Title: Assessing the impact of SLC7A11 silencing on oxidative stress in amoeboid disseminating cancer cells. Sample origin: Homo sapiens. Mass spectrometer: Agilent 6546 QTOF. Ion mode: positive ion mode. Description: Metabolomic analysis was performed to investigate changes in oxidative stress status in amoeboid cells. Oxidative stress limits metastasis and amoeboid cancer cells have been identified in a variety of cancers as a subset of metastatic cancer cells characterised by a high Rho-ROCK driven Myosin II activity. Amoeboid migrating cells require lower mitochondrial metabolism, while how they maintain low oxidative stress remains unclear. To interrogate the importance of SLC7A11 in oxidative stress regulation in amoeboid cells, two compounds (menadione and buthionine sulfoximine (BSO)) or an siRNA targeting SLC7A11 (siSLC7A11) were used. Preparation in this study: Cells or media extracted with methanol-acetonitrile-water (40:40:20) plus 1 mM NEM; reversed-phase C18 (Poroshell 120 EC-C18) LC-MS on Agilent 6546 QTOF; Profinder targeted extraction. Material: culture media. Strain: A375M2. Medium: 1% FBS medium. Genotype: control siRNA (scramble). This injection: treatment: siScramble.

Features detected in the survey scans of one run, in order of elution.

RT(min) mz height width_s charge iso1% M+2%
6.59 610.805 1.2e4 40 - - -
6.60 565.936 9.0e3 30 - - -
6.62 216.053 1.7e4 32 - - -
6.62 499.085 1.4e4 28 1 23 -
6.62 352.015 1.1e4 30 - - -
6.62 436.976 7.2e3 13 - - -
6.62 676.750 6.2e3 31 - - -
6.64 301.141 2.0e4 28 - - -
6.64 414.995 1.5e4 14 - - -
6.64 113.070 1.4e4 13 - - -
6.64 543.954 1.0e4 31 - - -
6.64 170.048 9.7e3 28 - - -
6.64 462.841 7.1e3 30 - - -
6.64 521.066 5.7e3 22 - - -
6.65 367.992 2.8e4 31 - - -
6.65 242.915 2.7e4 35 - - -
6.65 201.085 1.1e4 14 - - -
6.65 245.049 1.0e4 15 - - -
6.65 394.850 6.5e3 38 - - -
6.65 370.126 6.1e3 15 - - -
6.65 239.041 5.6e3 14 - - -
6.67 330.033 1.4e4 34 - - -
6.67 308.064 7.8e3 32 - - -
6.67 200.075 7.0e3 33 - - -
6.69 170.056 1.0e4 18 - - -
6.70 432.235 9.5e3 24 - - -
6.70 224.905 6.0e3 25 - - -
6.72 412.861 3.6e4 147 - - -
6.72 176.065 2.1e4 27 1 12 -
6.72 389.974 1.1e4 28 - - -
6.72 383.958 1.0e4 31 - - -
6.72 154.091 6.4e3 27 - - -
6.72 465.958 5.3e3 28 - - -
6.74 440.859 1.1e4 41 - - -
6.74 285.176 9.5e3 20 - - -
6.74 285.164 8.6e3 29 - - -
6.74 323.123 6.9e3 28 - - -
6.75 263.195 1.1e4 20 1 19 -
6.75 521.973 8.2e3 34 - - -
6.77 477.104 1.2e4 26 - - -
6.77 258.881 5.1e3 32 - - -
6.80 220.943 7.9e3 22 - - -
6.80 376.904 6.0e3 21 - - -
6.82 332.022 5.9e3 37 - - -
6.85 288.073 7.5e3 13 - - -
6.85 648.847 6.1e3 9 - - -
6.85 196.915 5.6e3 7 - - -
6.85 310.078 5.3e3 6 - - -
6.87 110.975 8.9e3 19 - - -
6.87 156.980 8.6e3 9 - - -
6.87 450.905 7.9e3 11 - - -
6.87 354.924 7.1e3 10 - - -
6.87 626.867 7.0e3 9 - - -
6.87 582.906 6.8e3 9 - - -
6.89 428.924 2.0e4 9 - - -
6.89 444.890 8.5e3 9 - - -
6.89 230.989 6.9e3 7 - - -
6.89 111.007 6.3e3 8 - - -
6.89 456.922 5.8e3 12 - - -
6.89 230.979 5.6e3 9 - - -
6.90 423.006 2.8e4 4 - - -
6.90 360.021 2.0e4 4 - - -
6.90 343.958 1.6e4 5 - - -
6.90 434.941 1.3e4 7 - - -
6.90 140.001 1.3e4 4 - - -
6.90 412.957 1.2e4 4 - - -
6.90 620.950 8.3e3 4 - - -
6.90 390.965 8.0e3 7 - - -
6.90 407.028 7.8e3 6 - - -
6.90 604.886 7.2e3 11 - - -
6.90 642.931 7.1e3 5 - - -
6.90 407.040 6.3e3 4 - - -
6.90 258.978 5.8e3 10 - - -
6.92 150.054 2.6e4 4 - - -
6.92 129.101 2.4e4 4 - - -
6.92 107.072 2.0e4 4 - - -
6.92 197.127 1.9e4 5 - - -
6.92 245.148 1.8e4 5 - - -
6.92 322.146 1.8e4 5 - - -
6.92 428.131 1.7e4 4 - - -
6.92 122.059 1.7e4 4 - - -
6.92 167.995 1.6e4 5 - - -
6.92 137.046 1.6e4 4 - - -
6.92 142.085 1.4e4 5 - - -
6.92 491.115 1.3e4 4 - - -
6.92 444.987 1.3e4 4 - - -
6.92 297.037 1.3e4 4 - - -
6.92 362.073 1.2e4 12 - - -
6.92 115.074 1.2e4 34 - - -
6.92 256.175 1.2e4 4 - - -
6.92 286.174 1.1e4 5 - - -
6.92 121.991 1.1e4 5 - - -
6.92 451.003 1.1e4 4 - - -
6.92 238.069 1.0e4 5 - - -
6.92 475.053 9.4e3 4 - - -
6.92 174.013 8.9e3 4 - - -
6.92 116.070 8.8e3 5 - - -
6.92 102.090 8.7e3 4 - - -
6.92 153.101 8.6e3 4 - - -
6.92 290.122 7.5e3 8 - - -
6.92 613.154 6.6e3 4 - - -
6.92 286.021 5.9e3 5 - - -
6.94 283.138 3.1e4 5 1 14 -
6.94 330.200 2.9e4 4 1 19 -
6.94 258.143 1.4e4 5 - - -
6.94 299.089 1.3e4 5 - - -
6.94 502.094 1.3e4 4 - - -
6.94 430.183 1.2e4 4 - - -
6.94 158.091 1.2e4 5 - - -
6.94 258.106 1.2e4 6 - - -
6.94 158.127 8.6e3 6 - - -
6.94 213.122 8.3e3 5 - - -
6.94 175.118 8.0e3 5 - - -
6.94 319.037 7.1e3 4 - - -
6.94 215.101 6.9e3 7 - - -
6.94 100.075 6.1e3 10 - - -
6.94 174.110 5.5e3 4 - - -
6.94 306.000 5.4e3 4 - - -
6.95 267.143 3.6e4 4 - - -
6.95 332.191 1.3e4 5 - - -
6.95 439.111 1.2e4 4 - - -
6.95 253.078 1.2e4 5 - - -
6.95 297.055 1.1e4 6 - - -
6.95 302.121 9.8e3 8 - - -
6.95 197.101 6.4e3 5 - - -
6.97 492.047 2.4e4 8 - - -
6.97 603.165 2.0e4 7 1 31 -
6.97 779.127 1.8e4 6 1 36 -
6.97 763.161 1.8e4 6 1 28 -
6.97 785.144 1.2e4 6 1 28 -
6.97 167.080 1.2e4 9 - - -
6.97 213.085 1.0e4 7 - - -
6.97 668.008 1.0e4 7 - - -
6.97 977.071 7.7e3 6 - - -
6.97 1072.220 7.5e3 5 - - -
6.97 543.236 6.6e3 4 - - -
6.97 157.096 6.5e3 6 - - -
6.97 609.182 6.1e3 8 - - -
6.97 509.016 5.7e3 6 - - -
6.97 961.103 5.3e3 6 - - -
6.97 154.049 5.2e3 6 - - -
6.99 254.112 3.3e4 6 - - -
6.99 587.199 3.0e4 6 1 33 -
6.99 182.043 2.4e4 6 - - -
6.99 136.038 1.8e4 6 - - -
6.99 470.057 1.4e4 7 1 28 -
6.99 108.043 1.3e4 9 - - -
6.99 102.054 1.3e4 9 - - -
6.99 249.053 1.2e4 8 - - -
6.99 139.085 1.2e4 7 - - -
6.99 470.069 9.7e3 7 - - -
6.99 874.277 9.5e3 5 1 56 -
6.99 112.039 9.3e3 7 - - -
6.99 266.079 9.1e3 8 - - -
6.99 250.101 8.6e3 7 - - -
6.99 472.045 8.5e3 6 - - -
6.99 955.090 8.4e3 6 - - -
6.99 741.171 8.3e3 5 1 40 69
6.99 795.092 7.9e3 5 - - -
6.99 933.109 7.8e3 5 - - -
6.99 1066.206 7.7e3 5 - - -
6.99 244.127 7.7e3 6 - - -
6.99 801.107 6.8e3 7 - - -
6.99 1050.234 6.7e3 4 - - -
6.99 880.296 5.9e3 5 - - -
6.99 858.303 5.5e3 4 - - -
6.99 113.023 5.5e3 6 - - -
6.99 679.148 5.1e3 4 - - -
7.00 210.104 2.4e4 8 - - -
7.00 661.994 1.5e4 7 - - -
7.00 552.237 1.0e4 4 - - -
7.00 495.032 8.8e3 4 - - -
7.00 574.218 8.5e3 6 1 40 -
7.00 590.183 7.1e3 4 - - -
7.00 890.247 5.5e3 5 - - -
7.00 111.067 5.4e3 12 - - -
7.00 208.107 5.2e3 15 - - -
7.02 310.071 3.6e4 7 1 17 -
7.02 164.081 2.7e4 5 - - -
7.02 108.054 2.4e4 6 - - -
7.02 111.054 1.6e4 8 - - -
7.02 139.049 1.2e4 7 - - -
7.02 263.112 1.1e4 6 - - -
7.02 207.123 1.1e4 7 - - -
7.02 112.086 9.2e3 7 - - -
7.02 253.127 6.5e3 5 - - -
7.02 135.054 6.1e3 6 - - -
7.02 155.068 5.7e3 7 - - -
7.04 105.044 3.7e4 4 - - -
7.04 118.064 3.1e4 4 - - -
7.04 103.053 3.0e4 4 - - -
7.04 491.141 2.8e4 4 1 23 -
7.04 137.059 2.6e4 4 - - -
7.04 152.081 2.0e4 6 - - -
7.04 117.056 1.0e4 4 - - -
7.04 108.080 9.2e3 5 - - -
7.04 260.194 7.9e3 5 - - -
7.04 107.059 7.2e3 7 - - -
7.04 325.086 6.2e3 5 - - -
7.05 351.121 2.3e4 4 - - -
7.05 395.989 2.1e4 5 - - -
7.05 204.061 2.0e4 4 - - -
7.05 482.214 1.2e4 4 - - -
7.05 137.045 9.9e3 5 - - -
7.05 226.043 7.5e3 4 - - -
7.05 417.972 6.5e3 4 - - -
7.07 220.067 1.7e4 5 - - -
7.07 477.104 1.1e4 11 - - -
7.07 285.103 1.0e4 6 - - -
7.07 524.188 7.7e3 6 - - -
7.07 153.021 6.4e3 11 - - -
7.07 136.061 5.4e3 5 - - -
7.09 284.122 3.1e4 5 1 18 -
7.09 198.095 3.0e4 7 - - -
7.09 449.161 2.3e4 5 1 24 -
7.09 285.164 2.2e4 10 1 27 25
7.09 183.111 1.9e4 5 - - -
7.09 416.258 1.9e4 8 1 33 20
7.09 170.048 1.4e4 11 - - -
7.09 154.083 1.3e4 5 - - -
7.09 499.085 1.2e4 11 - - -
7.09 288.106 9.7e3 5 - - -
7.09 463.115 9.5e3 10 - - -
7.09 113.070 9.4e3 5 - - -
7.09 176.064 8.5e3 12 - - -
7.09 426.151 7.7e3 7 - - -
7.09 308.063 7.5e3 11 - - -
7.09 454.216 5.7e3 8 - - -
7.10 238.117 3.2e4 5 1 13 -
7.10 410.039 2.1e4 5 - - -
7.10 427.180 1.8e4 6 1 28 -
7.10 579.986 1.7e4 5 - - -
7.10 404.024 1.6e4 5 1 15 -
7.10 601.967 1.2e4 5 - - -
7.10 122.026 1.2e4 5 - - -
7.10 586.000 1.1e4 6 - - -
7.10 316.134 1.0e4 16 - - -
7.10 201.067 9.5e3 5 - - -
7.10 550.207 8.9e3 4 - - -
7.10 151.982 7.9e3 5 - - -
7.10 535.117 7.9e3 5 - - -
7.10 230.137 7.8e3 20 - - -
7.10 607.983 7.6e3 4 - - -
7.10 306.115 5.2e3 7 - - -
7.12 276.093 2.3e4 8 1 17 -
7.12 355.141 2.2e4 5 1 15 -
7.12 675.137 1.1e4 5 - - -
7.12 136.038 1.1e4 6 - - -
7.12 681.153 1.0e4 5 - - -
7.12 124.036 8.2e3 7 - - -
7.12 659.171 7.5e3 4 - - -
7.12 857.115 7.2e3 5 - - -
7.12 313.149 6.6e3 7 - - -
7.12 277.090 6.0e3 11 - - -
7.12 151.047 5.6e3 8 - - -
7.12 564.017 5.4e3 4 - - -
7.12 873.078 5.3e3 7 - - -
7.12 697.117 5.3e3 6 - - -
7.14 326.130 3.0e4 5 - - -
7.14 226.127 2.6e4 5 - - -
7.14 587.199 1.9e4 5 1 29 -
7.14 182.043 1.9e4 6 - - -
7.14 304.148 1.8e4 5 - - -
7.14 425.185 8.3e3 7 - - -
7.14 194.116 7.6e3 5 - - -
7.14 102.054 7.3e3 6 - - -
7.14 266.111 7.3e3 7 - - -
7.14 757.146 7.2e3 4 - - -
7.14 288.073 6.4e3 4 - - -
7.14 138.054 6.1e3 7 - - -
7.15 581.184 3.3e4 5 1 24 -
7.15 508.012 2.6e4 7 - - -
7.15 603.165 1.5e4 5 - - -
7.15 228.085 1.4e4 4 - - -
7.15 156.084 1.0e4 11 - - -
7.15 609.182 9.6e3 5 - - -
7.15 463.144 9.4e3 6 - - -
7.15 683.975 9.2e3 7 - - -
7.15 514.029 8.9e3 17 - - -
7.15 529.995 8.7e3 12 - - -
7.15 184.059 5.5e3 12 - - -
7.15 311.073 5.3e3 6 - - -
7.15 689.989 5.3e3 11 - - -
7.17 574.120 3.4e4 6 1 32 18
7.17 164.081 2.4e4 6 - - -
7.17 139.049 1.2e4 6 - - -
7.17 152.081 9.6e3 5 - - -
7.17 138.102 8.3e3 6 - - -
7.17 347.014 7.9e3 11 - - -
7.17 705.956 7.5e3 7 - - -
7.17 352.015 7.1e3 10 - - -
7.17 523.978 7.1e3 7 - - -
7.17 218.090 6.3e3 5 - - -
7.19 367.992 1.6e4 12 - - -
7.19 325.086 7.6e3 5 - - -
7.19 374.902 6.3e3 9 - - -
7.19 543.953 5.9e3 10 - - -
7.20 301.075 6.2e3 6 - - -
7.22 109.075 3.1e4 6 - - -
7.22 170.091 2.2e4 9 - - -
7.22 401.164 1.9e4 5 - - -
7.22 176.080 1.1e4 6 - - -
7.22 471.021 9.6e3 7 - - -
7.22 125.070 9.5e3 7 - - -
7.22 185.127 7.2e3 5 - - -
7.22 259.090 6.4e3 5 - - -
7.22 195.075 5.9e3 6 - - -
7.22 122.059 5.8e3 4 - - -
7.22 495.135 5.8e3 4 - - -
7.22 246.932 5.4e3 4 - - -
7.22 178.096 5.4e3 11 - - -
7.24 199.070 2.5e4 6 - - -
7.24 168.062 2.4e4 4 - - -
7.24 126.000 2.2e4 5 - - -
7.24 251.148 1.9e4 7 - - -
7.24 256.163 1.9e4 8 - - -
7.24 229.116 1.8e4 6 - - -
7.24 158.080 1.6e4 6 - - -
7.24 146.080 1.5e4 5 - - -
7.24 153.064 1.5e4 18 - - -
7.24 423.145 1.5e4 6 1 20 -
7.24 311.151 1.2e4 9 - - -
7.24 146.059 1.2e4 6 - - -
7.24 104.070 1.2e4 4 - - -
7.24 100.021 1.1e4 5 - - -
7.24 269.060 8.1e3 4 - - -
7.24 281.072 7.6e3 6 - - -
7.24 356.145 6.1e3 11 - - -
7.24 258.131 5.7e3 17 - - -
7.24 753.112 5.5e3 8 - - -
7.24 824.088 5.3e3 7 - - -
7.24 151.086 5.3e3 6 - - -
7.25 579.985 3.7e4 6 1 24 -
7.25 320.071 3.3e4 5 1 21 -
7.25 122.026 3.3e4 5 - - -
7.25 404.024 2.8e4 6 1 21 -
7.25 151.982 2.3e4 5 - - -
7.25 120.010 1.7e4 5 - - -
7.25 648.126 1.7e4 6 1 31 -
7.25 601.966 1.7e4 6 1 22 -
7.25 755.948 1.2e4 5 - - -
7.25 564.009 1.1e4 5 - - -
7.25 777.927 1.0e4 6 - - -
7.25 217.062 9.6e3 6 - - -
7.25 277.029 9.4e3 5 - - -
7.25 294.151 9.1e3 7 - - -
7.25 769.090 8.4e3 5 - - -
7.25 945.056 6.7e3 4 - - -
7.25 739.982 6.0e3 8 - - -
7.25 632.150 5.3e3 9 - - -
7.25 967.032 5.2e3 6 - - -
7.25 951.070 5.1e3 4 - - -
7.27 410.040 2.6e4 7 - - -
7.27 586.000 1.5e4 7 - - -
7.27 761.962 6.7e3 7 - - -
7.27 799.909 6.6e3 9 - - -
7.27 623.946 6.5e3 9 - - -
7.27 300.177 5.7e3 8 - - -
7.27 775.106 5.4e3 5 - - -
7.27 426.005 5.4e3 5 - - -
7.29 432.235 2.4e4 4 - - -
7.29 216.052 1.9e4 6 - - -
7.29 285.164 1.2e4 6 - - -
7.29 330.033 1.1e4 6 - - -
7.29 153.040 1.1e4 10 - - -
7.29 307.063 9.0e3 5 - - -
7.29 499.085 8.3e3 4 - - -
7.29 588.821 6.5e3 11 - - -
7.29 383.958 5.3e3 16 - - -
7.30 144.101 3.0e4 5 - - -
7.30 354.148 1.7e4 5 1 36 -
7.30 283.067 1.4e4 6 - - -
7.30 418.877 1.2e4 11 - - -
7.30 545.245 1.2e4 4 - - -
7.30 440.859 9.0e3 7 - - -
7.30 433.166 8.7e3 10 - - -
7.30 414.152 8.3e3 5 - - -
7.30 502.984 8.3e3 7 - - -
7.30 200.075 8.1e3 21 - - -
7.30 308.064 7.9e3 6 - - -
7.30 700.926 7.0e3 9 - - -
7.30 775.087 5.2e3 9 - - -
7.32 481.002 3.2e4 6 1 17 -
7.32 527.162 2.4e4 5 1 19 -
7.32 249.082 1.8e4 21 1 18 -
7.32 396.895 1.7e4 9 - - -
7.32 725.104 1.7e4 5 1 27 -
7.32 511.193 1.6e4 5 - - -
7.32 549.143 1.6e4 6 - - -
7.32 656.964 1.5e4 6 - - -
7.32 555.159 1.5e4 9 1 30 -
7.32 465.033 1.2e4 7 - - -
7.32 747.086 1.2e4 5 - - -
7.32 374.912 1.1e4 32 - - -
7.32 658.256 1.0e4 4 - - -
7.32 533.176 1.0e4 8 - - -
7.32 678.947 9.1e3 6 - - -
7.32 799.260 8.9e3 4 - - -
7.32 815.228 8.8e3 4 - - -
7.32 821.246 8.3e3 4 - - -
